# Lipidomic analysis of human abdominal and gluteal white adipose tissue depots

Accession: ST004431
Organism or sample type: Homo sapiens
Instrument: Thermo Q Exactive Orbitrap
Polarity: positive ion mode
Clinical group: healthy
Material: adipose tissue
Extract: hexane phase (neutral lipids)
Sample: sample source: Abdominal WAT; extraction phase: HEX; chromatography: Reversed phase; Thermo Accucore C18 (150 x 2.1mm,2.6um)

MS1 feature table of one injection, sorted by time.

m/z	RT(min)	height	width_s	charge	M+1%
601.523	2.04	3.2e4	37	-	-
299.178	2.13	4.7e5	11	-	-
600.469	2.13	2.9e5	16	1	37
678.480	2.13	1.9e5	19	1	42
722.506	2.13	9.3e4	24	-	-
697.582	2.13	4.0e4	112	-	-
316.285	2.13	3.4e4	19	-	-
258.207	2.13	3.1e4	29	-	-
596.438	2.17	1.4e6	557	-	-
556.443	2.17	4.7e5	19	1	32
634.454	2.17	3.8e5	16	1	35
340.249	2.17	1.1e5	13	-	-
368.280	2.17	1.1e5	13	-	-
389.112	2.17	8.7e4	40	-	-
377.310	2.17	6.4e4	197	-	-
411.095	2.17	6.3e4	35	-	-
252.217	2.17	3.7e4	40	-	-
512.417	2.22	7.0e5	19	1	29
774.549	2.22	5.3e4	165	-	-
590.427	2.26	8.4e5	16	1	34
403.233	2.26	7.5e5	11	-	-
425.215	2.26	7.1e5	11	1	23
448.291	2.26	3.7e5	11	-	-
279.196	2.26	6.6e4	21	-	-
325.237	2.26	4.5e4	19	-	-
463.081	2.26	3.8e4	83	-	-
497.425	2.26	3.6e4	35	-	-
866.779	2.26	3.0e4	16	-	-
468.390	2.31	9.6e5	19	1	25
466.364	2.31	4.7e4	88	-	-
447.845	2.31	4.6e4	109	-	-
424.364	2.35	1.2e6	16	1	24
323.222	2.35	1.7e5	16	-	-
287.222	2.35	1.3e5	19	-	-
369.264	2.35	7.5e4	16	-	-
485.347	2.35	6.3e4	11	-	-
507.330	2.35	5.1e4	11	-	-
527.869	2.35	4.9e4	35	-	-
273.185	2.35	4.6e4	13	-	-
668.547	2.35	4.5e4	141	-	-
